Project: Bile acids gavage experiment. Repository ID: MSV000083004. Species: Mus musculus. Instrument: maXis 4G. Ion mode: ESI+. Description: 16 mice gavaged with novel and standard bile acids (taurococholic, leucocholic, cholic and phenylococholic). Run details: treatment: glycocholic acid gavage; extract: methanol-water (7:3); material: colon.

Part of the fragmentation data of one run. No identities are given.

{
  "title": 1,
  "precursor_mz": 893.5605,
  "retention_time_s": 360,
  "mzs": [104.1077, 184.0725, 193.0882, 229.1568, 398.0068, 431.2108, 437.1931, 438.1909, 450.2939, 468.3057, 469.3100, 470.3056, 479.2716, 481.2885, 483.3047, 490.2889, 491.2845, 765.6038],
  "intensities": [14, 15, 2, 2, 5, 9, 8, 3, 5, 100, 19, 4, 3, 4, 3, 25, 4, 3]
}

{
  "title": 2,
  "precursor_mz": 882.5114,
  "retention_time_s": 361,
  "mzs": [104.1077, 184.0722, 431.2139, 450.2960, 468.3058, 469.3099, 470.3079, 490.2887, 491.2933],
  "intensities": [8, 17, 2, 5, 100, 22, 3, 13, 4]
}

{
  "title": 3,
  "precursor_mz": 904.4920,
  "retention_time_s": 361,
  "mzs": [104.1072, 431.2141, 432.2174, 468.3067, 490.2893, 491.2934, 492.2947],
  "intensities": [10, 15, 3, 2, 100, 25, 5]
}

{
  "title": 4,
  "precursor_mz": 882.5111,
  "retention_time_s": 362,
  "mzs": [104.1077, 184.0723, 437.1903, 450.2938, 468.3072, 469.3111, 470.3145, 490.2908, 491.2929],
  "intensities": [11, 20, 2, 4, 100, 23, 5, 10, 3]
}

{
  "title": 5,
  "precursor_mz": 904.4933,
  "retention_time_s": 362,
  "mzs": [104.1081, 431.2158, 432.2149, 437.1930, 468.3038, 490.2885, 491.2912, 492.2967],
  "intensities": [26, 17, 6, 4, 4, 100, 22, 6]
}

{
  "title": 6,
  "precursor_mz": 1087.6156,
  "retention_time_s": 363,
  "mzs": [104.1094, 431.2096, 437.1905, 468.3077, 469.3108, 490.2903, 491.2936, 492.2964],
  "intensities": [4, 2, 3, 12, 3, 100, 21, 9]
}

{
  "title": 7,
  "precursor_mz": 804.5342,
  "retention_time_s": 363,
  "mzs": [104.1088, 145.0480, 299.2539, 337.2729, 387.2855, 391.2423, 393.2580, 415.2063, 431.2188, 432.2076, 437.1910, 438.1951, 468.3033, 490.2893, 491.2977, 556.3265, 604.2606, 604.3130],
  "intensities": [19, 5, 4, 7, 4, 8, 9, 4, 20, 7, 100, 22, 5, 56, 12, 4, 4, 5]
}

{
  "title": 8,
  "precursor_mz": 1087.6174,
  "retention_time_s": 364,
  "mzs": [145.0514, 148.0763, 184.0734, 208.0638, 229.1416, 356.1640, 431.2160, 468.3117, 469.3031, 470.2964, 490.2871, 491.2940, 492.2866, 494.3175, 495.3164, 516.3169, 518.3236, 602.3239],
  "intensities": [4, 4, 40, 7, 4, 4, 7, 8, 8, 4, 100, 35, 7, 74, 11, 5, 7, 4]
}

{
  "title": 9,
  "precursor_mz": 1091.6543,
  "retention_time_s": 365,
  "mzs": [146.9822, 184.0701, 197.1049, 208.0539, 299.2068, 419.1378, 468.3121, 476.3145, 480.3282, 490.2852, 491.2981, 494.3213, 495.2531, 495.3233, 516.3083, 517.2949, 598.3475, 620.3287],
  "intensities": [3, 26, 3, 6, 4, 3, 6, 5, 3, 14, 11, 100, 4, 29, 12, 4, 4, 5]
}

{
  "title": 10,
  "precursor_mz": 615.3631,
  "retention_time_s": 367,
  "mzs": [126.0240, 148.0036, 157.1041, 162.0552, 190.0487, 208.0588, 209.0620, 213.1638, 227.1418, 294.0706, 299.2636, 311.2519, 337.2612, 355.2583, 356.2664, 462.2633, 463.2729, 520.2665],
  "intensities": [9, 12, 7, 33, 30, 100, 13, 6, 9, 6, 6, 12, 12, 36, 15, 28, 20, 6]
}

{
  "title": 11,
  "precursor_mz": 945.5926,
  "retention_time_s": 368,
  "mzs": [104.1049, 184.0711, 185.0745, 311.2620, 452.2732, 474.2547, 476.2978, 490.2871, 494.3220, 495.3280, 496.2319, 496.2914, 496.3233, 497.2361, 516.2997, 517.3149, 527.3173, 540.3017],
  "intensities": [8, 51, 9, 3, 6, 9, 5, 3, 100, 28, 9, 3, 8, 4, 12, 5, 3, 4]
}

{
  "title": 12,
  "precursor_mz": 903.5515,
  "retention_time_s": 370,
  "mzs": [104.1077, 184.0736, 311.2559, 434.2624, 452.2754, 453.2745, 457.2267, 494.3208, 495.3229, 496.3339, 513.2996, 516.3041, 517.2999],
  "intensities": [15, 4, 5, 4, 9, 2, 19, 28, 10, 2, 2, 100, 5]
}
